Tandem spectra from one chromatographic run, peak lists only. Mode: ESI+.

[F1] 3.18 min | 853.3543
| m/z | height |
| ---: | ---: |
| 407.1919 | 100 |
| 853.3595 | 22 |
| 408.1967 | 16 |
| 242.1091 | 12 |
| 637.2819 | 12 |
| 267.1637 | 10 |
| 448.1747 | 9 |
| 610.0496 | 9 |
| 536.2346 | 8 |
| 688.2788 | 8 |
| 211.1430 | 8 |
| 318.2576 | 8 |
| 136.0744 | 8 |
| 706.4719 | 8 |
| 214.1187 | 8 |
| 287.0443 | 8 |
| 505.5115 | 8 |
| 231.0943 | 8 |

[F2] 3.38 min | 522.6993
| m/z | height |
| ---: | ---: |
| 279.1343 | 100 |
| 280.1408 | 30 |
| 86.0936 | 21 |
| 120.0786 | 17 |
| 136.0720 | 13 |
| 102.0498 | 13 |
| 217.0796 | 13 |
| 244.0949 | 13 |
| 199.1780 | 12 |
| 263.1357 | 12 |
| 444.2325 | 11 |
| 180.0981 | 11 |
| 279.0849 | 11 |
| 287.8769 | 11 |
| 467.2348 | 10 |
| 241.0896 | 10 |
| 323.1776 | 10 |
| 141.0986 | 10 |

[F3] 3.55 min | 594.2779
| m/z | height |
| ---: | ---: |
| 143.1154 | 100 |
| 231.0950 | 77 |
| 259.0921 | 65 |
| 166.0848 | 60 |
| 277.1176 | 43 |
| 241.0810 | 41 |
| 278.1225 | 41 |
| 171.1131 | 39 |
| 300.1535 | 39 |
| 102.0526 | 35 |
| 242.0832 | 27 |
| 86.0938 | 24 |
| 213.0891 | 22 |
| 120.0796 | 22 |
| 429.1952 | 20 |
| 144.1167 | 19 |
| 172.1163 | 19 |
| 406.1638 | 18 |

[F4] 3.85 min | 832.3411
| m/z | height |
| ---: | ---: |
| 229.1529 | 100 |
| 230.1574 | 36 |
| 797.3320 | 18 |
| 640.2069 | 14 |
| 662.1278 | 12 |
| 169.0577 | 11 |
| 229.1964 | 11 |
| 231.1664 | 11 |
| 176.1240 | 11 |
| 219.1139 | 10 |
| 779.3161 | 10 |
| 698.2485 | 10 |
| 752.3514 | 9 |
| 468.9635 | 9 |
| 640.8091 | 9 |
| 813.4373 | 9 |
| 483.0931 | 9 |
| 541.2458 | 9 |

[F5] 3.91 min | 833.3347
| m/z | height |
| ---: | ---: |
| 229.1541 | 100 |
| 230.1578 | 14 |
| 639.1987 | 10 |
| 785.2980 | 6 |
| 328.2239 | 6 |
| 455.1782 | 6 |
| 159.8106 | 6 |
| 377.0422 | 5 |
| 456.1933 | 5 |
| 681.2480 | 5 |
| 231.1727 | 5 |
| 152.8419 | 5 |
| 652.1857 | 5 |
| 342.1052 | 5 |
| 699.2535 | 5 |
| 739.3331 | 5 |
| 757.3262 | 5 |
| 811.4934 | 5 |

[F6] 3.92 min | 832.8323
| m/z | height |
| ---: | ---: |
| 229.1559 | 100 |
| 230.1544 | 22 |
| 798.3244 | 13 |
| 643.1608 | 10 |
| 546.2422 | 10 |
| 585.3005 | 10 |
| 799.3366 | 9 |
| 831.3303 | 9 |
| 542.3328 | 9 |
| 783.0102 | 9 |
| 233.0918 | 9 |
| 719.2087 | 9 |
| 116.0647 | 9 |
| 455.1919 | 8 |
| 825.3403 | 8 |
| 607.2834 | 8 |
| 409.1759 | 8 |
| 183.1465 | 8 |

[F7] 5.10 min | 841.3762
| m/z | height |
| ---: | ---: |
| 437.1946 | 100 |
| 438.1976 | 28 |
| 510.2694 | 21 |
| 504.2122 | 16 |
| 643.1919 | 13 |
| 199.2223 | 12 |
| 342.1961 | 12 |
| 169.1586 | 11 |
| 551.9069 | 11 |
| 489.3111 | 11 |
| 415.2134 | 10 |
| 417.2141 | 10 |
| 300.1593 | 10 |
| 602.2101 | 10 |
| 184.1840 | 10 |
| 439.1916 | 10 |
| 543.2041 | 10 |
| 347.3042 | 10 |

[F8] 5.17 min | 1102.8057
| m/z | height |
| ---: | ---: |
| 562.8970 | 100 |
| 564.8936 | 61 |
| 542.9150 | 45 |
| 560.9018 | 38 |
| 540.9125 | 28 |
| 541.9216 | 19 |
| 563.9003 | 19 |
| 565.8962 | 14 |
| 543.9196 | 11 |
| 538.9196 | 10 |
| 1012.0367 | 8 |
| 347.0931 | 7 |
| 561.8985 | 7 |
| 146.1201 | 7 |
| 712.2538 | 7 |
| 502.9631 | 6 |
| 580.9044 | 6 |
| 557.9193 | 6 |

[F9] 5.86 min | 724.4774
| m/z | height |
| ---: | ---: |
| 437.1916 | 100 |
| 438.1979 | 37 |
| 437.2654 | 20 |
| 441.0495 | 17 |
| 494.7889 | 16 |
| 608.2441 | 16 |
| 269.1297 | 15 |
| 441.2499 | 15 |
| 221.1488 | 14 |
| 427.9070 | 14 |
| 454.1595 | 14 |
| 532.0039 | 14 |
| 540.0901 | 13 |
| 204.0858 | 13 |
| 488.3149 | 13 |
| 175.1255 | 13 |
| 184.0732 | 13 |
| 202.0349 | 13 |

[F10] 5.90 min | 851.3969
| m/z | height |
| ---: | ---: |
| 437.1938 | 100 |
| 438.1959 | 34 |
| 439.2016 | 12 |
| 437.2445 | 10 |
| 423.1786 | 6 |
| 119.0830 | 5 |
| 453.2563 | 4 |
| 281.1390 | 4 |
| 417.2114 | 4 |
| 473.0709 | 4 |
| 423.2449 | 3 |
| 475.2134 | 3 |
| 605.1209 | 3 |
| 324.1861 | 3 |
| 337.1222 | 3 |
| 395.0314 | 3 |
| 209.1203 | 3 |
| 335.3253 | 3 |

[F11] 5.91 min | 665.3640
| m/z | height |
| ---: | ---: |
| 437.1960 | 100 |
| 438.2003 | 53 |
| 439.1979 | 14 |
| 349.2815 | 8 |
| 288.9065 | 7 |
| 337.1660 | 7 |
| 249.1330 | 7 |
| 340.2903 | 7 |
| 142.9321 | 6 |
| 181.1267 | 6 |
| 544.6737 | 6 |
| 413.2162 | 6 |
| 422.4193 | 6 |
| 405.0119 | 6 |
| 423.1917 | 6 |
| 503.9042 | 6 |
| 142.9488 | 6 |
| 245.7541 | 6 |

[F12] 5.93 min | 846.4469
| m/z | height |
| ---: | ---: |
| 415.2130 | 100 |
| 119.0848 | 78 |
| 437.1940 | 57 |
| 281.1355 | 42 |
| 135.0768 | 39 |
| 416.2162 | 38 |
| 184.0707 | 29 |
| 120.0866 | 26 |
| 439.1485 | 21 |
| 547.3726 | 17 |
| 480.0401 | 15 |
| 570.2081 | 15 |
| 432.2332 | 15 |
| 147.0660 | 14 |
| 296.1208 | 14 |
| 338.3022 | 14 |
| 569.1169 | 14 |
| 143.1224 | 14 |

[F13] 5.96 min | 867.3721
| m/z | height |
| ---: | ---: |
| 453.1685 | 100 |
| 454.1735 | 58 |
| 437.1975 | 29 |
| 455.1675 | 25 |
| 453.2339 | 18 |
| 423.1802 | 16 |
| 303.2264 | 14 |
| 579.0276 | 12 |
| 450.3240 | 12 |
| 375.1505 | 11 |
| 143.8867 | 11 |
| 486.3449 | 11 |
| 454.2820 | 11 |
| 567.1360 | 11 |
| 288.2885 | 10 |
| 159.0627 | 10 |
| 454.1115 | 10 |
| 216.1434 | 10 |

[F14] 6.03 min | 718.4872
| m/z | height |
| ---: | ---: |
| 304.2844 | 100 |
| 437.1926 | 43 |
| 305.2876 | 21 |
| 256.2649 | 14 |
| 184.0703 | 14 |
| 437.2587 | 11 |
| 438.1956 | 9 |
| 213.0855 | 8 |
| 367.1085 | 8 |
| 329.1185 | 8 |
| 491.2799 | 8 |
| 510.0713 | 8 |
| 282.2937 | 8 |
| 387.1844 | 7 |
| 390.7166 | 7 |
| 229.0789 | 7 |
| 301.9744 | 7 |
| 119.0867 | 7 |

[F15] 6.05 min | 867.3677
| m/z | height |
| ---: | ---: |
| 453.1685 | 100 |
| 454.1682 | 27 |
| 437.1915 | 20 |
| 455.1735 | 17 |
| 136.0766 | 10 |
| 489.1012 | 9 |
| 497.3299 | 8 |
| 409.1807 | 8 |
| 320.8656 | 7 |
| 454.2888 | 7 |
| 549.9510 | 7 |
| 644.0784 | 6 |
| 340.2971 | 6 |
| 431.2563 | 6 |
| 573.8488 | 6 |
| 539.6094 | 6 |
| 451.1210 | 6 |
| 313.3051 | 6 |

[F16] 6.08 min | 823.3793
| m/z | height |
| ---: | ---: |
| 437.1942 | 100 |
| 184.0679 | 30 |
| 438.1945 | 23 |
| 706.0811 | 15 |
| 527.1233 | 15 |
| 362.2990 | 15 |
| 438.3210 | 15 |
| 664.4623 | 14 |
| 264.2701 | 14 |
| 347.2522 | 13 |
| 404.0185 | 13 |
| 409.1852 | 13 |
| 343.1526 | 12 |
| 455.1752 | 12 |
| 597.6428 | 12 |
| 184.0920 | 12 |
| 692.8802 | 12 |
| 223.1221 | 12 |

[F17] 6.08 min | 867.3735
| m/z | height |
| ---: | ---: |
| 453.1668 | 100 |
| 454.1702 | 44 |
| 437.1892 | 31 |
| 455.1700 | 20 |
| 438.2017 | 10 |
| 453.0783 | 10 |
| 456.1634 | 8 |
| 454.2951 | 8 |
| 542.3313 | 7 |
| 727.4583 | 7 |
| 182.0615 | 7 |
| 454.2173 | 7 |
| 453.8233 | 6 |
| 295.1259 | 6 |
| 436.4156 | 6 |
| 606.5591 | 6 |
| 454.2495 | 6 |
| 126.0248 | 6 |

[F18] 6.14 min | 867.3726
| m/z | height |
| ---: | ---: |
| 453.1689 | 100 |
| 454.1710 | 30 |
| 455.1671 | 16 |
| 437.1920 | 7 |
| 453.2297 | 5 |
| 454.2913 | 3 |
| 456.1700 | 3 |
| 438.2029 | 2 |
| 436.8939 | 2 |
| 313.2726 | 2 |
| 420.0126 | 2 |
| 313.0525 | 2 |
| 549.1788 | 2 |
| 284.0954 | 2 |
| 321.3081 | 1 |
| 417.2185 | 1 |
| 435.8516 | 1 |
| 607.5492 | 1 |

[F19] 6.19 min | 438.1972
| m/z | height |
| ---: | ---: |
| 438.1974 | 100 |
| 299.2546 | 15 |
| 303.1206 | 13 |
| 304.1353 | 9 |
| 285.1884 | 8 |
| 138.1367 | 8 |
| 251.1463 | 8 |
| 128.9652 | 7 |
| 237.1398 | 7 |
| 313.2176 | 7 |
| 330.9027 | 7 |
| 159.0778 | 7 |
| 319.1877 | 7 |
| 222.0131 | 7 |
| 368.2523 | 6 |
| 295.0817 | 6 |
| 339.2827 | 6 |
| 125.0004 | 6 |

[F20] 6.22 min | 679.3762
| m/z | height |
| ---: | ---: |
| 437.1939 | 100 |
| 438.1970 | 17 |
| 493.2536 | 16 |
| 291.1648 | 14 |
| 439.1933 | 14 |
| 391.0357 | 13 |
| 273.9123 | 12 |
| 184.0708 | 12 |
| 494.2624 | 11 |
| 411.8560 | 11 |
| 519.4982 | 11 |
| 647.1761 | 11 |
| 135.0793 | 11 |
| 438.2785 | 11 |
| 142.9489 | 11 |
| 365.1427 | 11 |
| 296.1551 | 10 |
| 311.2648 | 10 |

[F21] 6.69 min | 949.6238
| m/z | height |
| ---: | ---: |
| 496.3405 | 100 |
| 497.3427 | 20 |
| 519.3248 | 11 |
| 498.3435 | 11 |
| 518.3239 | 10 |
| 184.0738 | 9 |
| 104.1009 | 9 |
| 325.2785 | 9 |
| 627.5390 | 8 |
| 649.2351 | 7 |
| 538.2718 | 7 |
| 885.1441 | 6 |
| 496.4048 | 6 |
| 534.3469 | 6 |
| 536.1893 | 6 |
| 285.2320 | 6 |
| 391.1846 | 6 |
| 456.2956 | 6 |

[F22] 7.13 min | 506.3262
| m/z | height |
| ---: | ---: |
| 184.0724 | 100 |
| 104.1044 | 39 |
| 461.2677 | 34 |
| 341.3038 | 23 |
| 263.1988 | 21 |
| 504.3171 | 17 |
| 365.3017 | 15 |
| 155.0819 | 15 |
| 295.1947 | 15 |
| 219.1820 | 14 |
| 140.1417 | 14 |
| 252.1494 | 14 |
| 239.0602 | 14 |
| 104.1240 | 13 |
| 224.0290 | 13 |
| 120.0891 | 13 |
| 260.1056 | 13 |
| 124.9981 | 13 |

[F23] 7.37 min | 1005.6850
| m/z | height |
| ---: | ---: |
| 524.3714 | 100 |
| 525.3771 | 30 |
| 482.3226 | 18 |
| 546.3528 | 11 |
| 104.1033 | 10 |
| 504.3075 | 9 |
| 526.2905 | 8 |
| 547.3595 | 7 |
| 527.2830 | 7 |
| 506.3582 | 6 |
| 464.3216 | 6 |
| 526.3825 | 6 |
| 193.1056 | 6 |
| 468.3481 | 5 |
| 351.2530 | 5 |
| 341.3073 | 5 |
| 524.4840 | 5 |
| 387.2628 | 5 |

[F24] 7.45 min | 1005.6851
| m/z | height |
| ---: | ---: |
| 524.3710 | 100 |
| 525.3738 | 39 |
| 184.0697 | 11 |
| 526.3789 | 11 |
| 526.2930 | 9 |
| 464.3089 | 7 |
| 504.3060 | 7 |
| 104.1043 | 6 |
| 527.2993 | 6 |
| 482.3095 | 6 |
| 546.3513 | 6 |
| 520.2798 | 5 |
| 506.3541 | 5 |
| 530.3320 | 4 |
| 527.3701 | 4 |
| 664.2933 | 4 |
| 532.3297 | 4 |
| 743.6097 | 3 |

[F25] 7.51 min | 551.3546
| m/z | height |
| ---: | ---: |
| 551.3548 | 100 |
| 184.0708 | 23 |
| 489.3073 | 6 |
| 371.1676 | 5 |
| 123.0431 | 5 |
| 326.2214 | 5 |
| 105.1077 | 5 |
| 325.3459 | 5 |
| 508.5318 | 5 |
| 225.1244 | 5 |
| 328.0406 | 5 |
| 418.2815 | 5 |
| 140.0706 | 4 |
| 301.1371 | 4 |
| 272.2624 | 4 |
| 188.0587 | 4 |
| 411.3706 | 4 |
| 212.0650 | 4 |

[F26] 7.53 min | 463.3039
| m/z | height |
| ---: | ---: |
| 463.3023 | 100 |
| 294.3170 | 37 |
| 160.9457 | 10 |
| 228.9823 | 10 |
| 98.0347 | 10 |
| 177.0641 | 10 |
| 340.2931 | 10 |
| 142.0585 | 9 |
| 82.0470 | 9 |
| 321.2179 | 9 |
| 199.0872 | 9 |
| 377.1892 | 9 |
| 156.0811 | 8 |
| 283.1637 | 8 |
| 336.4100 | 8 |
| 403.3707 | 8 |
| 319.2401 | 8 |
| 448.3112 | 8 |

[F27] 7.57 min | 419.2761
| m/z | height |
| ---: | ---: |
| 419.2749 | 100 |
| 155.0119 | 11 |
| 130.1462 | 9 |
| 227.1846 | 7 |
| 213.2076 | 7 |
| 136.0721 | 6 |
| 315.1836 | 6 |
| 377.2517 | 6 |
| 124.9972 | 6 |
| 137.0548 | 6 |
| 135.0191 | 5 |
| 147.1152 | 5 |
| 336.2139 | 5 |
| 171.0616 | 5 |
| 121.0616 | 5 |
| 294.1351 | 5 |
| 111.0070 | 5 |
| 189.1594 | 5 |

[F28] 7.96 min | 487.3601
| m/z | height |
| ---: | ---: |
| 487.3597 | 100 |
| 240.1364 | 18 |
| 481.8043 | 17 |
| 177.0113 | 15 |
| 217.1378 | 15 |
| 83.0856 | 14 |
| 91.0504 | 14 |
| 117.0067 | 14 |
| 367.1919 | 14 |
| 443.3564 | 14 |
| 153.0188 | 14 |
| 104.1217 | 13 |
| 146.0837 | 13 |
| 164.0830 | 13 |
| 317.1765 | 13 |
| 382.2325 | 13 |
| 184.0686 | 12 |
| 107.0816 | 12 |

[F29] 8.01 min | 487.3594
| m/z | height |
| ---: | ---: |
| 487.3582 | 100 |
| 100.0706 | 12 |
| 173.1320 | 12 |
| 466.2469 | 11 |
| 126.9996 | 11 |
| 116.0648 | 11 |
| 175.0835 | 11 |
| 291.2321 | 11 |
| 117.0069 | 11 |
| 305.1781 | 11 |
| 319.2975 | 10 |
| 416.2602 | 10 |
| 441.3252 | 10 |
| 199.0258 | 10 |
| 290.2187 | 10 |
| 277.1389 | 10 |
| 125.0692 | 10 |
| 441.3836 | 10 |

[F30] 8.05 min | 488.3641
| m/z | height |
| ---: | ---: |
| 488.3631 | 100 |
| 189.0803 | 12 |
| 157.1005 | 12 |
| 135.0420 | 11 |
| 132.0987 | 10 |
| 213.1579 | 10 |
| 249.1025 | 10 |
| 184.0704 | 10 |
| 167.1426 | 9 |
| 321.0401 | 9 |
| 405.3537 | 9 |
| 169.1557 | 9 |
| 235.0746 | 9 |
| 329.8363 | 9 |
| 148.0872 | 9 |
| 421.3162 | 9 |
| 282.9934 | 9 |
| 406.2226 | 9 |

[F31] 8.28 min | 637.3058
| m/z | height |
| ---: | ---: |
| 581.2432 | 100 |
| 337.0229 | 56 |
| 525.1793 | 52 |
| 393.0864 | 49 |
| 637.3028 | 37 |
| 582.2451 | 29 |
| 469.1187 | 29 |
| 147.1156 | 27 |
| 526.1848 | 20 |
| 394.0887 | 20 |
| 239.0453 | 12 |
| 583.2411 | 12 |
| 189.0282 | 11 |
| 339.2888 | 11 |
| 184.0740 | 10 |
| 495.4041 | 10 |
| 580.7078 | 9 |
| 244.1456 | 9 |

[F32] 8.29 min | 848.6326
| m/z | height |
| ---: | ---: |
| 184.0723 | 100 |
| 204.0866 | 22 |
| 264.2691 | 11 |
| 845.7068 | 10 |
| 177.1084 | 10 |
| 185.0752 | 9 |
| 832.5974 | 9 |
| 846.6927 | 9 |
| 496.1698 | 7 |
| 219.1287 | 6 |
| 667.6257 | 6 |
| 144.0608 | 6 |
| 117.0908 | 6 |
| 561.2906 | 6 |
| 86.0933 | 6 |
| 198.2303 | 6 |
| 431.2981 | 6 |
| 592.5659 | 6 |

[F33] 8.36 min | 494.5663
| m/z | height |
| ---: | ---: |
| 494.5651 | 100 |
| 184.0719 | 23 |
| 283.1744 | 11 |
| 258.2907 | 8 |
| 50.9045 | 8 |
| 98.9879 | 7 |
| 340.3651 | 7 |
| 135.1177 | 7 |
| 139.0845 | 7 |
| 252.9388 | 7 |
| 189.1567 | 7 |
| 172.0927 | 7 |
| 183.0338 | 7 |
| 151.0728 | 6 |
| 257.2598 | 6 |
| 490.7298 | 6 |
| 324.7518 | 6 |
| 393.2042 | 6 |

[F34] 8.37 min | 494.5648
| m/z | height |
| ---: | ---: |
| 494.5653 | 100 |
| 256.2613 | 31 |
| 322.3463 | 24 |
| 340.3565 | 16 |
| 184.0736 | 14 |
| 177.1250 | 13 |
| 133.0833 | 12 |
| 164.0957 | 12 |
| 303.3678 | 12 |
| 339.2235 | 12 |
| 301.1422 | 12 |
| 132.0956 | 11 |
| 181.0835 | 11 |
| 134.1034 | 11 |
| 159.0750 | 11 |
| 365.1797 | 11 |
| 260.1433 | 10 |
| 451.3489 | 10 |

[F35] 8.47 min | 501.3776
| m/z | height |
| ---: | ---: |
| 501.3777 | 100 |
| 183.1280 | 6 |
| 244.7549 | 6 |
| 499.5226 | 5 |
| 305.1591 | 5 |
| 199.1102 | 5 |
| 234.1769 | 5 |
| 251.1433 | 5 |
| 250.1771 | 5 |
| 271.2179 | 5 |
| 474.0487 | 5 |
| 114.0860 | 4 |
| 310.1890 | 4 |
| 181.1161 | 4 |
| 324.3152 | 4 |
| 385.3060 | 4 |
| 499.4013 | 4 |
| 431.3480 | 4 |

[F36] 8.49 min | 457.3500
| m/z | height |
| ---: | ---: |
| 457.3492 | 100 |
| 325.3082 | 14 |
| 174.1449 | 11 |
| 95.0846 | 7 |
| 375.3471 | 7 |
| 114.1306 | 7 |
| 120.0794 | 6 |
| 247.9435 | 6 |
| 378.3206 | 6 |
| 98.0940 | 6 |
| 91.0620 | 6 |
| 261.1516 | 6 |
| 357.3071 | 6 |
| 177.1334 | 6 |
| 261.1291 | 6 |
| 144.0828 | 5 |
| 293.2884 | 5 |
| 157.0884 | 5 |

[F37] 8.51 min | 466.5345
| m/z | height |
| ---: | ---: |
| 466.5337 | 100 |
| 242.2810 | 15 |
| 101.0555 | 13 |
| 239.1398 | 12 |
| 187.9584 | 12 |
| 357.2919 | 12 |
| 338.2838 | 12 |
| 121.0647 | 12 |
| 405.3325 | 12 |
| 252.1302 | 12 |
| 396.2492 | 12 |
| 142.0589 | 11 |
| 197.1068 | 11 |
| 101.0695 | 11 |
| 107.0613 | 11 |
| 184.0755 | 11 |
| 378.1906 | 11 |
| 107.0839 | 11 |

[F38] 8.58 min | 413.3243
| m/z | height |
| ---: | ---: |
| 413.3237 | 100 |
| 147.1360 | 17 |
| 109.1011 | 16 |
| 86.0940 | 13 |
| 274.1065 | 13 |
| 270.1454 | 13 |
| 315.2334 | 13 |
| 184.0719 | 13 |
| 119.0848 | 12 |
| 124.0821 | 12 |
| 149.1369 | 12 |
| 107.0846 | 12 |
| 237.1737 | 12 |
| 128.8254 | 11 |
| 133.0608 | 11 |
| 166.1258 | 11 |
| 395.4158 | 11 |
| 367.2616 | 11 |

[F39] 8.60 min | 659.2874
| m/z | height |
| ---: | ---: |
| 659.2862 | 100 |
| 267.1227 | 32 |
| 415.1721 | 22 |
| 264.2704 | 19 |
| 521.5092 | 18 |
| 639.3180 | 18 |
| 323.1903 | 14 |
| 502.4979 | 14 |
| 503.5003 | 14 |
| 527.3062 | 13 |
| 391.2795 | 13 |
| 520.5054 | 12 |
| 433.1880 | 12 |
| 365.2833 | 12 |
| 295.1195 | 11 |
| 57.9677 | 10 |
| 265.2487 | 10 |
| 333.1959 | 10 |

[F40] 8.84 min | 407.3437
| m/z | height |
| ---: | ---: |
| 407.3432 | 100 |
| 264.2678 | 13 |
| 184.0706 | 11 |
| 182.0844 | 10 |
| 121.0648 | 7 |
| 337.3268 | 6 |
| 239.1923 | 5 |
| 309.1537 | 5 |
| 124.9951 | 5 |
| 82.0634 | 5 |
| 141.1199 | 5 |
| 137.0526 | 5 |
| 259.2214 | 5 |
| 150.0948 | 5 |
| 182.0402 | 5 |
| 325.2717 | 5 |
| 135.0816 | 5 |
| 327.2177 | 5 |

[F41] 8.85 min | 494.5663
| m/z | height |
| ---: | ---: |
| 494.5683 | 100 |
| 242.2836 | 7 |
| 270.3159 | 4 |
| 184.0718 | 4 |
| 479.5521 | 4 |
| 86.0956 | 4 |
| 236.1154 | 3 |
| 126.1029 | 3 |
| 456.0706 | 3 |
| 198.0960 | 3 |
| 130.0827 | 3 |
| 313.2140 | 3 |
| 95.0466 | 3 |
| 320.3428 | 3 |
| 440.5323 | 3 |
| 163.0739 | 3 |
| 268.2957 | 3 |
| 278.2918 | 3 |

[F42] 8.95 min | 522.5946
| m/z | height |
| ---: | ---: |
| 522.5960 | 100 |
| 184.0749 | 13 |
| 506.5215 | 10 |
| 264.2762 | 10 |
| 115.0752 | 10 |
| 259.2015 | 10 |
| 269.2599 | 10 |
| 187.1033 | 9 |
| 73.9320 | 9 |
| 352.3599 | 9 |
| 251.1490 | 9 |
| 229.1290 | 9 |
| 325.2314 | 9 |
| 231.1624 | 8 |
| 329.2408 | 8 |
| 477.2426 | 8 |
| 211.0676 | 8 |
| 273.2967 | 8 |

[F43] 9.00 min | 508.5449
| m/z | height |
| ---: | ---: |
| 508.5442 | 100 |
| 256.2592 | 11 |
| 264.2700 | 6 |
| 282.3136 | 5 |
| 492.5536 | 5 |
| 257.2678 | 4 |
| 140.1743 | 4 |
| 184.0769 | 4 |
| 235.8984 | 4 |
| 254.2820 | 4 |
| 284.2946 | 4 |
| 340.3574 | 4 |
| 465.8434 | 4 |
| 216.0351 | 4 |
| 228.1862 | 4 |
| 286.3172 | 4 |
| 151.0727 | 4 |
| 185.0751 | 4 |

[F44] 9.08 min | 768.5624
| m/z | height |
| ---: | ---: |
| 184.0719 | 100 |
| 627.5397 | 13 |
| 146.9826 | 13 |
| 711.5290 | 10 |
| 712.5261 | 8 |
| 766.5691 | 7 |
| 709.5031 | 7 |
| 628.5422 | 7 |
| 625.5140 | 6 |
| 710.5231 | 5 |
| 709.5649 | 5 |
| 708.5015 | 5 |
| 339.2844 | 4 |
| 706.4809 | 4 |
| 583.4650 | 4 |
| 185.0741 | 4 |
| 86.0923 | 4 |
| 133.0926 | 3 |

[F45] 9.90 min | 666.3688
| m/z | height |
| ---: | ---: |
| 621.3111 | 100 |
| 622.3145 | 46 |
| 509.1826 | 39 |
| 565.2478 | 21 |
| 335.1761 | 18 |
| 279.1147 | 17 |
| 510.1869 | 17 |
| 271.2038 | 15 |
| 566.2461 | 15 |
| 623.3130 | 12 |
| 453.1267 | 10 |
| 215.1453 | 9 |
| 264.2711 | 9 |
| 223.0524 | 7 |
| 433.1503 | 6 |
| 666.3739 | 6 |
| 599.5018 | 6 |
| 193.0422 | 5 |

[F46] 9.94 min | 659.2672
| m/z | height |
| ---: | ---: |
| 509.1866 | 100 |
| 335.1768 | 64 |
| 565.2469 | 55 |
| 271.2043 | 47 |
| 223.0501 | 42 |
| 453.1266 | 35 |
| 279.1129 | 34 |
| 659.2656 | 26 |
| 621.3193 | 19 |
| 115.1181 | 17 |
| 159.0789 | 16 |
| 189.1158 | 16 |
| 93.0705 | 16 |
| 215.1445 | 16 |
| 272.2077 | 16 |
| 338.2755 | 16 |
| 454.1241 | 15 |
| 510.1889 | 15 |

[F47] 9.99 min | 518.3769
| m/z | height |
| ---: | ---: |
| 270.3031 | 100 |
| 132.0981 | 96 |
| 518.3789 | 88 |
| 515.3938 | 70 |
| 279.3174 | 69 |
| 109.1041 | 65 |
| 130.1666 | 64 |
| 165.0957 | 63 |
| 149.0202 | 60 |
| 283.1276 | 60 |
| 361.2024 | 58 |
| 177.1624 | 58 |
| 208.0007 | 58 |
| 280.3516 | 57 |
| 436.2870 | 56 |
| 382.3732 | 54 |
| 502.5128 | 54 |
| 118.8851 | 52 |

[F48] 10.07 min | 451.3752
| m/z | height |
| ---: | ---: |
| 254.2448 | 100 |
| 271.2733 | 96 |
| 226.2502 | 93 |
| 109.1021 | 90 |
| 240.2330 | 74 |
| 128.0657 | 70 |
| 97.0883 | 57 |
| 102.0910 | 57 |
| 107.0446 | 56 |
| 371.3172 | 54 |
| 85.0340 | 51 |
| 390.2959 | 51 |
| 95.0809 | 50 |
| 312.2916 | 50 |
| 436.4940 | 49 |
| 340.2309 | 49 |
| 340.3262 | 46 |
| 199.1041 | 45 |

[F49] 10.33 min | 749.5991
| m/z | height |
| ---: | ---: |
| 184.0724 | 100 |
| 605.5483 | 15 |
| 604.5369 | 11 |
| 185.0758 | 9 |
| 606.5542 | 7 |
| 389.3042 | 6 |
| 362.2736 | 5 |
| 341.3083 | 4 |
| 171.1161 | 4 |
| 124.9973 | 4 |
| 603.5350 | 4 |
| 101.0654 | 4 |
| 185.7871 | 3 |
| 287.2396 | 3 |
| 361.2738 | 3 |
| 135.1161 | 3 |
| 746.6108 | 3 |
| 104.1076 | 3 |

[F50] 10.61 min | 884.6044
| m/z | height |
| ---: | ---: |
| 884.6104 | 100 |
| 305.9812 | 44 |
| 882.4819 | 27 |
| 184.0726 | 25 |
| 185.0999 | 18 |
| 881.4534 | 16 |
| 880.4721 | 15 |
| 882.7268 | 15 |
| 175.1207 | 14 |
| 135.1233 | 13 |
| 171.1399 | 13 |
| 629.3491 | 13 |
| 260.1217 | 13 |
| 283.2585 | 12 |
| 494.5578 | 12 |
| 132.1018 | 12 |
| 476.3892 | 12 |
| 133.0792 | 12 |

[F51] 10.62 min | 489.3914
| m/z | height |
| ---: | ---: |
| 486.4965 | 100 |
| 487.3693 | 88 |
| 127.1119 | 82 |
| 487.5149 | 77 |
| 151.0975 | 73 |
| 489.3902 | 71 |
| 487.4143 | 70 |
| 85.1205 | 69 |
| 445.3663 | 66 |
| 163.0894 | 62 |
| 354.3378 | 62 |
| 226.2541 | 61 |
| 110.0709 | 60 |
| 235.1729 | 58 |
| 328.2616 | 57 |
| 133.0952 | 56 |
| 109.0970 | 55 |
| 366.1617 | 55 |

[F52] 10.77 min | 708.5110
| m/z | height |
| ---: | ---: |
| 184.0732 | 100 |
| 607.3903 | 64 |
| 663.4520 | 62 |
| 551.3298 | 38 |
| 608.3907 | 18 |
| 664.4655 | 18 |
| 495.2704 | 17 |
| 552.3310 | 13 |
| 247.2037 | 12 |
| 704.7922 | 11 |
| 706.5447 | 10 |
| 665.4630 | 9 |
| 661.4502 | 9 |
| 85.1000 | 9 |
| 155.9689 | 9 |
| 208.1695 | 8 |
| 667.4006 | 8 |
| 706.4703 | 8 |

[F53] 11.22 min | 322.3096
| m/z | height |
| ---: | ---: |
| 322.3089 | 100 |
| 110.0606 | 15 |
| 97.0508 | 14 |
| 63.9317 | 10 |
| 253.2197 | 10 |
| 195.1327 | 8 |
| 247.1297 | 8 |
| 98.0583 | 7 |
| 203.2344 | 7 |
| 240.1271 | 7 |
| 308.1295 | 7 |
| 147.1114 | 7 |
| 227.1602 | 7 |
| 239.0963 | 7 |
| 197.0813 | 7 |
| 138.1014 | 7 |
| 214.1108 | 7 |
| 221.0835 | 7 |

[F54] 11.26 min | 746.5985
| m/z | height |
| ---: | ---: |
| 184.0720 | 100 |
| 604.5411 | 27 |
| 603.5353 | 26 |
| 605.5551 | 26 |
| 606.5507 | 19 |
| 746.6028 | 12 |
| 709.3829 | 12 |
| 185.0756 | 10 |
| 744.6235 | 8 |
| 268.2931 | 8 |
| 744.5118 | 8 |
| 117.0932 | 8 |
| 337.2799 | 8 |
| 364.2625 | 8 |
| 151.0414 | 7 |
| 604.6153 | 7 |
| 415.0334 | 7 |
| 559.5242 | 7 |

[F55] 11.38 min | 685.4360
| m/z | height |
| ---: | ---: |
| 685.4357 | 100 |
| 682.7143 | 21 |
| 223.0665 | 20 |
| 117.0885 | 18 |
| 177.1180 | 17 |
| 596.7027 | 16 |
| 119.0807 | 15 |
| 601.9486 | 15 |
| 495.3881 | 14 |
| 164.9278 | 14 |
| 221.1390 | 14 |
| 682.6119 | 14 |
| 179.1822 | 14 |
| 297.0802 | 14 |
| 341.2712 | 14 |
| 207.0364 | 13 |
| 307.1898 | 13 |
| 121.0979 | 13 |

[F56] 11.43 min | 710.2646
| m/z | height |
| ---: | ---: |
| 667.2393 | 100 |
| 669.2383 | 63 |
| 668.2407 | 41 |
| 670.2359 | 22 |
| 708.2621 | 16 |
| 651.2140 | 13 |
| 607.3889 | 9 |
| 671.2319 | 8 |
| 685.2551 | 7 |
| 551.3298 | 7 |
| 184.0725 | 6 |
| 687.2546 | 6 |
| 669.3364 | 5 |
| 664.4595 | 5 |
| 552.3439 | 5 |
| 668.3151 | 5 |
| 608.3975 | 5 |
| 653.2028 | 5 |

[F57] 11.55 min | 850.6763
| m/z | height |
| ---: | ---: |
| 850.6766 | 100 |
| 268.0000 | 10 |
| 184.0770 | 10 |
| 384.3979 | 9 |
| 593.5110 | 8 |
| 387.2951 | 8 |
| 829.7059 | 8 |
| 199.1778 | 8 |
| 298.0708 | 8 |
| 318.1627 | 7 |
| 729.0049 | 7 |
| 574.4508 | 7 |
| 605.5524 | 7 |
| 247.0463 | 7 |
| 229.9258 | 7 |
| 784.5931 | 7 |
| 792.5866 | 7 |
| 150.1364 | 7 |

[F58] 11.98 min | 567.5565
| m/z | height |
| ---: | ---: |
| 264.2682 | 100 |
| 265.2720 | 31 |
| 282.2795 | 16 |
| 252.2675 | 14 |
| 236.2365 | 7 |
| 548.5507 | 7 |
| 254.2426 | 7 |
| 266.2776 | 7 |
| 283.2852 | 7 |
| 124.0833 | 7 |
| 310.3298 | 6 |
| 565.4797 | 6 |
| 253.2756 | 5 |
| 452.4910 | 5 |
| 565.5137 | 5 |
| 82.0618 | 5 |
| 254.2813 | 5 |
| 282.3205 | 5 |

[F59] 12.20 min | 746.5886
| m/z | height |
| ---: | ---: |
| 184.0726 | 100 |
| 605.5481 | 46 |
| 603.5328 | 19 |
| 606.5516 | 17 |
| 185.0763 | 14 |
| 607.5626 | 12 |
| 709.3817 | 9 |
| 123.1141 | 9 |
| 252.2709 | 8 |
| 743.5751 | 8 |
| 86.0952 | 8 |
| 282.2797 | 8 |
| 264.2671 | 7 |
| 339.2969 | 7 |
| 95.0840 | 6 |
| 743.5967 | 6 |
| 166.0602 | 6 |
| 121.0976 | 6 |

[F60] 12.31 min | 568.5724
| m/z | height |
| ---: | ---: |
| 264.2685 | 100 |
| 265.2712 | 44 |
| 252.2650 | 28 |
| 282.2790 | 17 |
| 282.3159 | 16 |
| 116.0730 | 15 |
| 566.5649 | 11 |
| 566.6207 | 10 |
| 121.0992 | 10 |
| 283.2725 | 10 |
| 540.4998 | 10 |
| 225.1390 | 9 |
| 173.8122 | 9 |
| 107.0835 | 8 |
| 239.1943 | 8 |
| 463.3869 | 8 |
| 93.0625 | 8 |
| 129.0821 | 8 |

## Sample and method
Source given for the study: Pseudomonas aeruginosa group
MS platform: maXis
Study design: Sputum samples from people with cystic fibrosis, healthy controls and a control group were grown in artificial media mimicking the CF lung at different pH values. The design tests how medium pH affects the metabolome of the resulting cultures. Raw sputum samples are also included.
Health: cystic fibrosis
Material: sputum culture in artificial CF medium
Setting: pH 8.5
Data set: WinCF pH Experiments
